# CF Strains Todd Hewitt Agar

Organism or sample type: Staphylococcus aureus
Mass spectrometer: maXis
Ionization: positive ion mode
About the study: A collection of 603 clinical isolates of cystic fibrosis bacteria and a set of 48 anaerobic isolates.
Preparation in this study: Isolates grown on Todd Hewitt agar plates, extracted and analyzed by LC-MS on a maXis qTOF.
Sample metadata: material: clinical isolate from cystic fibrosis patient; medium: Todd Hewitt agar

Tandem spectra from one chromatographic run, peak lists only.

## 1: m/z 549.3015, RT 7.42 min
(379.170, 100), (233.113, 26), (380.171, 26), (234.110, 22), (549.303, 13), (149.019, 12), (341.200, 11), (104.992, 11), (162.053, 10), (318.154, 10), (433.197, 10), (409.130, 9), (382.190, 8), (216.138, 8), (170.870, 7), (252.126, 7), (268.260, 7), (135.000, 7)

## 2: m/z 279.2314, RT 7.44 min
(149.022, 100), (167.028, 16), (91.055, 15), (119.058, 14), (222.147, 14), (107.083, 14), (203.087, 13), (111.852, 12), (150.027, 12), (191.080, 11), (160.962, 11), (178.080, 11), (168.026, 10), (141.025, 10), (106.073, 10), (222.076, 10), (204.094, 10), (121.028, 9)

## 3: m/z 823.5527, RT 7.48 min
(527.316, 100), (528.321, 40), (273.057, 15), (566.306, 14), (247.085, 13), (523.470, 13), (529.326, 13), (211.128, 13), (527.400, 13), (528.963, 13), (244.094, 13), (549.297, 13), (341.195, 12), (456.869, 12), (686.422, 12), (157.019, 11), (529.238, 11), (302.146, 11)

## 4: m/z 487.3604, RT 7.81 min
(487.359, 100), (335.306, 12), (371.163, 11), (479.418, 10), (454.187, 10), (210.044, 9), (443.289, 9), (177.063, 9), (315.179, 9), (115.970, 9), (187.146, 8), (204.057, 8), (140.066, 8), (417.029, 8), (324.841, 7), (188.967, 7), (338.332, 7), (484.284, 7)

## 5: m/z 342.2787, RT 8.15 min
(342.277, 100), (159.064, 17), (135.081, 11), (119.086, 10), (240.236, 10), (131.066, 10), (335.656, 9), (172.074, 9), (340.408, 9), (175.959, 8), (200.109, 8), (318.335, 8), (183.177, 8), (184.072, 8), (214.131, 8), (284.183, 7), (118.066, 6), (185.076, 6)

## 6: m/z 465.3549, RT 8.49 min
(465.354, 100), (353.227, 21), (157.078, 13), (110.105, 12), (162.050, 12), (270.060, 12), (140.068, 12), (188.942, 11), (146.863, 10), (233.236, 10), (457.306, 10), (402.016, 9), (375.230, 9), (441.834, 9), (340.988, 9), (354.235, 9), (184.893, 8), (449.248, 8)

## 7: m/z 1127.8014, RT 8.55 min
(465.355, 100), (466.357, 35), (175.032, 12), (145.052, 11), (339.279, 10), (679.419, 10), (337.122, 10), (397.033, 10), (685.422, 9), (465.526, 9), (567.034, 9), (534.175, 8), (551.510, 8), (662.228, 8), (738.628, 8), (685.478, 8), (1080.763, 8), (702.536, 8)

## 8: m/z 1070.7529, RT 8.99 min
(685.437, 100), (221.174, 53), (686.439, 52), (408.309, 40), (250.176, 39), (266.171, 24), (362.305, 22), (236.161, 19), (687.434, 15), (406.318, 13), (220.164, 12), (411.313, 12), (251.181, 11), (294.165, 10), (249.167, 10), (410.327, 9), (418.829, 8), (961.060, 8)

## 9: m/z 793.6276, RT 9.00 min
(250.175, 100), (221.173, 56), (236.160, 40), (266.174, 29), (663.462, 23), (607.391, 21), (362.302, 20), (267.173, 15), (248.161, 14), (251.179, 14), (222.182, 13), (206.156, 12), (334.307, 12), (164.100, 12), (552.330, 12), (192.138, 11), (71.019, 10), (252.186, 10)

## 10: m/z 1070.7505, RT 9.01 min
(685.437, 100), (686.441, 64), (408.308, 54), (221.174, 40), (362.302, 37), (250.178, 36), (236.162, 31), (266.171, 29), (409.311, 24), (220.169, 22), (180.098, 17), (237.167, 15), (687.437, 15), (178.117, 13), (406.327, 11), (407.358, 10), (222.177, 10), (685.550, 9)

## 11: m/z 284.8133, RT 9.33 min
(186.054, 100), (175.062, 64), (188.069, 43), (146.058, 31), (176.071, 24), (175.095, 19), (147.064, 15), (74.923, 14), (117.898, 14), (144.077, 14), (148.111, 14), (189.073, 14), (176.038, 14), (159.045, 14), (132.043, 13), (172.079, 13), (135.106, 13), (159.078, 13)

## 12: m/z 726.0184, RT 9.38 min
(685.436, 100), (686.441, 56), (687.445, 13), (551.512, 4), (117.093, 4), (175.132, 3), (611.877, 3), (594.618, 3), (233.175, 3), (665.454, 3), (664.453, 3), (663.447, 3), (186.126, 2), (684.517, 2), (137.108, 2), (177.134, 2), (274.192, 2), (87.041, 2)

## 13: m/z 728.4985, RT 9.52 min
(685.436, 100), (686.435, 49), (687.441, 13), (728.492, 7), (589.516, 3), (117.090, 3), (244.174, 3), (688.439, 3), (175.132, 3), (726.477, 3), (186.125, 3), (87.047, 3), (166.122, 2), (157.103, 2), (503.706, 2), (703.488, 2), (302.827, 2), (331.731, 2)

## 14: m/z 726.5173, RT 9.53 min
(685.437, 100), (686.438, 55), (687.444, 13), (117.090, 5), (608.392, 4), (703.441, 4), (688.444, 4), (685.530, 4), (175.032, 3), (175.136, 3), (186.119, 3), (724.448, 3), (499.729, 3), (233.171, 3), (663.454, 3), (664.455, 2), (337.261, 2), (446.778, 2)

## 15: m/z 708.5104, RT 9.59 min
(607.390, 100), (551.328, 92), (663.456, 84), (495.263, 66), (608.395, 57), (664.450, 27), (537.485, 26), (552.339, 26), (496.274, 22), (708.513, 20), (108.087, 19), (353.927, 17), (372.159, 16), (369.785, 16), (97.103, 16), (146.890, 16), (608.479, 16), (467.291, 15)

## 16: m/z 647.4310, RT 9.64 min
(647.428, 100), (586.415, 34), (534.305, 30), (645.444, 26), (284.808, 20), (644.412, 20), (474.277, 19), (234.192, 18), (216.061, 16), (419.133, 15), (341.130, 14), (590.441, 13), (124.026, 13), (280.157, 12), (478.243, 12), (307.187, 12), (446.987, 12), (466.276, 12)

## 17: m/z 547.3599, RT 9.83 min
(157.081, 100), (413.267, 63), (414.266, 27), (415.278, 17), (142.951, 13), (413.347, 13), (137.131, 13), (181.122, 12), (188.072, 12), (211.218, 12), (521.066, 12), (302.139, 11), (291.227, 11), (157.041, 10), (158.090, 10), (547.353, 10), (115.040, 9), (162.048, 9)

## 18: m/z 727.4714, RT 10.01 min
(727.469, 100), (685.433, 41), (200.120, 29), (203.126, 24), (256.306, 18), (402.298, 18), (698.468, 18), (711.557, 18), (611.572, 18), (538.460, 18), (290.826, 17), (285.142, 16), (725.493, 16), (316.208, 16), (123.089, 16), (87.047, 15), (156.096, 15), (221.137, 15)

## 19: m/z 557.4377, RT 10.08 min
(557.438, 100), (477.931, 21), (132.099, 14), (321.400, 14), (235.055, 13), (283.269, 13), (489.504, 13), (425.261, 12), (283.811, 12), (555.200, 12), (269.893, 12), (389.342, 12), (503.273, 12), (176.066, 12), (387.161, 11), (177.108, 11), (285.809, 10), (302.816, 10)

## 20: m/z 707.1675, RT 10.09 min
(707.170, 100), (551.319, 23), (284.809, 15), (356.067, 15), (361.022, 14), (227.038, 13), (108.085, 13), (299.056, 13), (401.016, 12), (357.064, 12), (197.933, 12), (251.136, 12), (205.890, 12), (311.295, 12), (131.036, 11), (429.092, 11), (369.793, 11), (287.005, 10)

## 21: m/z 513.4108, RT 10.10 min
(513.413, 100), (184.886, 14), (283.263, 12), (357.248, 11), (268.813, 11), (256.260, 11), (104.952, 10), (185.883, 10), (383.450, 10), (288.225, 10), (357.816, 9), (177.066, 9), (175.037, 9), (252.201, 9), (450.985, 9), (511.267, 9), (197.131, 9), (363.126, 8)

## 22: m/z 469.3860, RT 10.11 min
(469.386, 100), (280.192, 12), (289.100, 9), (466.397, 9), (242.943, 9), (284.810, 9), (426.282, 9), (177.171, 8), (172.112, 8), (186.890, 8), (452.160, 8), (313.093, 8), (355.079, 8), (254.248, 7), (157.078, 7), (311.102, 7), (340.210, 7), (273.146, 7)

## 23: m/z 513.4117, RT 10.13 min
(513.411, 100), (256.258, 22), (180.059, 14), (89.061, 12), (331.828, 12), (180.168, 11), (135.097, 11), (344.967, 11), (111.117, 10), (429.292, 10), (185.886, 10), (511.400, 10), (283.181, 10), (347.167, 10), (323.173, 9), (246.991, 9), (252.972, 9), (481.684, 9)

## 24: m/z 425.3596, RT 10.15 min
(425.358, 100), (199.126, 14), (152.074, 13), (311.130, 12), (184.884, 12), (247.079, 11), (190.901, 10), (284.129, 10), (153.125, 9), (333.079, 9), (366.943, 8), (371.178, 8), (140.068, 7), (409.001, 7), (410.897, 6), (347.657, 6), (314.132, 5)

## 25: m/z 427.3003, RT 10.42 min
(427.304, 100), (163.903, 16), (425.364, 16), (393.374, 16), (199.137, 16), (285.817, 16), (176.088, 15), (98.097, 15), (256.998, 15), (282.276, 14), (387.024, 14), (193.096, 14), (281.215, 14), (189.101, 14), (266.170, 14), (208.916, 13), (371.167, 13), (295.240, 13)

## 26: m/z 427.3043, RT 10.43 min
(427.303, 100), (425.360, 27), (351.963, 15), (211.100, 14), (175.032, 14), (371.179, 13), (140.954, 12), (364.154, 12), (355.316, 11), (237.055, 11), (390.190, 10), (361.919, 10), (179.108, 9), (376.167, 9), (188.808, 9), (343.124, 9), (381.196, 9), (385.184, 9)

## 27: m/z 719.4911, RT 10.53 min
(577.517, 100), (719.490, 48), (578.521, 45), (157.121, 23), (579.523, 18), (413.262, 17), (186.885, 16), (203.135, 16), (206.135, 15), (287.176, 15), (186.127, 15), (541.704, 15), (213.972, 14), (401.761, 14), (214.988, 14), (398.940, 13), (717.434, 13), (215.160, 13)

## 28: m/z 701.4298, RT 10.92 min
(701.433, 100), (698.955, 26), (233.178, 18), (215.139, 18), (248.161, 17), (177.113, 16), (371.239, 16), (235.155, 16), (365.229, 16), (216.155, 15), (186.122, 15), (583.377, 15), (690.146, 15), (87.042, 15), (200.117, 15), (443.305, 15), (99.082, 14), (165.927, 13)

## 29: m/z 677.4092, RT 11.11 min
(677.404, 100), (80.950, 22), (587.479, 17), (646.918, 16), (512.991, 15), (187.145, 15), (175.033, 15), (133.092, 14), (624.321, 14), (642.406, 13), (675.450, 13), (128.953, 13), (181.950, 13), (609.018, 12), (184.890, 12), (393.881, 12), (404.794, 12), (200.956, 12)

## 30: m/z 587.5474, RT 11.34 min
(587.547, 100), (226.951, 20), (387.223, 12), (210.055, 11), (216.925, 11), (570.096, 11), (232.899, 10), (241.239, 10), (200.101, 10), (282.286, 10), (336.932, 10), (176.062, 9), (203.090, 9), (474.932, 9), (585.395, 9), (284.813, 9), (501.068, 9), (270.979, 9)

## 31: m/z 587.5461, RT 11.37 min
(587.545, 100), (226.951, 20), (107.967, 13), (235.051, 12), (459.315, 12), (90.974, 11), (442.088, 11), (178.019, 11), (224.044, 11), (272.880, 11), (284.808, 11), (162.050, 11), (310.124, 11), (476.337, 10), (543.338, 10), (387.873, 10), (417.053, 10), (184.886, 9)

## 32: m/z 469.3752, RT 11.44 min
(176.064, 100), (295.213, 99), (215.122, 88), (287.175, 86), (182.968, 83), (184.925, 83), (407.198, 82), (135.005, 76), (467.239, 76), (233.002, 75), (217.197, 72), (336.947, 69), (219.061, 68), (311.080, 68), (162.998, 65), (343.002, 64), (357.143, 64), (315.112, 61)

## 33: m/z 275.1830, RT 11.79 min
(175.061, 100), (188.067, 84), (133.060, 35), (176.070, 28), (147.068, 24), (191.084, 23), (275.184, 23), (161.046, 21), (189.070, 21), (165.068, 20), (146.061, 20), (203.110, 19), (118.064, 18), (190.075, 18), (216.103, 18), (106.067, 17), (115.053, 17), (141.942, 17)

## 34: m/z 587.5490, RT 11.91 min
(587.546, 100), (474.311, 39), (530.372, 32), (531.383, 21), (288.157, 18), (134.022, 18), (178.029, 17), (319.005, 16), (219.241, 15), (158.961, 14), (270.975, 13), (361.125, 13), (585.538, 13), (262.872, 12), (293.058, 12), (367.938, 12), (181.953, 12), (337.955, 12)

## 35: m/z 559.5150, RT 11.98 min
(559.516, 100), (218.917, 21), (226.947, 21), (319.921, 13), (457.275, 13), (523.417, 13), (538.349, 12), (557.365, 12), (298.026, 12), (534.339, 12), (373.176, 11), (418.775, 11), (431.993, 11), (176.061, 11), (503.343, 11), (288.947, 10), (235.206, 10), (521.046, 10)

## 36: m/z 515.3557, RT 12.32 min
(515.351, 100), (158.962, 25), (176.067, 21), (256.261, 17), (184.985, 16), (226.960, 16), (90.976, 15), (250.962, 14), (303.308, 14), (105.070, 14), (312.337, 14), (400.216, 14), (162.055, 13), (283.245, 13), (160.030, 13), (241.038, 13), (429.189, 13), (513.327, 13)

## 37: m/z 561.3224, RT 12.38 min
(561.324, 100), (559.386, 70), (559.515, 57), (162.047, 15), (176.061, 15), (515.317, 14), (559.444, 14), (158.964, 13), (134.013, 13), (336.177, 13), (354.970, 12), (218.917, 12), (344.192, 12), (175.033, 12), (234.028, 11), (302.179, 11), (310.307, 11), (479.021, 11)

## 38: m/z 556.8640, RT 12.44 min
(216.921, 100), (554.880, 84), (230.032, 69), (554.349, 60), (553.842, 52), (199.132, 50), (226.955, 49), (375.011, 49), (355.204, 48), (189.060, 47), (554.513, 47), (254.249, 46), (133.085, 45), (179.076, 45), (352.067, 44), (130.159, 43), (150.975, 42), (386.946, 42)

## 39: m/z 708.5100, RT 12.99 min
(607.389, 100), (664.453, 99), (663.450, 97), (551.327, 96), (608.392, 50), (495.262, 48), (439.198, 44), (552.333, 26), (496.278, 21), (665.458, 19), (607.332, 18), (551.417, 18), (174.002, 15), (705.305, 15), (655.070, 15), (343.127, 14), (301.061, 13), (226.948, 13)

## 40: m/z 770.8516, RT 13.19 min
(226.951, 100), (362.928, 40), (430.915, 38), (498.922, 18), (158.966, 16), (202.218, 15), (437.886, 14), (294.938, 13), (216.925, 12), (768.539, 12), (243.944, 12), (494.755, 11), (90.982, 11), (524.811, 11), (534.321, 11), (761.575, 11), (208.947, 10), (470.359, 10)

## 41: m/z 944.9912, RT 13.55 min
(944.996, 100), (692.963, 76), (755.192, 72), (834.465, 62), (732.374, 58), (744.675, 55), (801.047, 55), (177.010, 52), (294.970, 51), (729.413, 51), (298.968, 50), (754.510, 48), (785.231, 48), (674.160, 48), (846.719, 43), (434.385, 42), (853.308, 42), (232.923, 41)
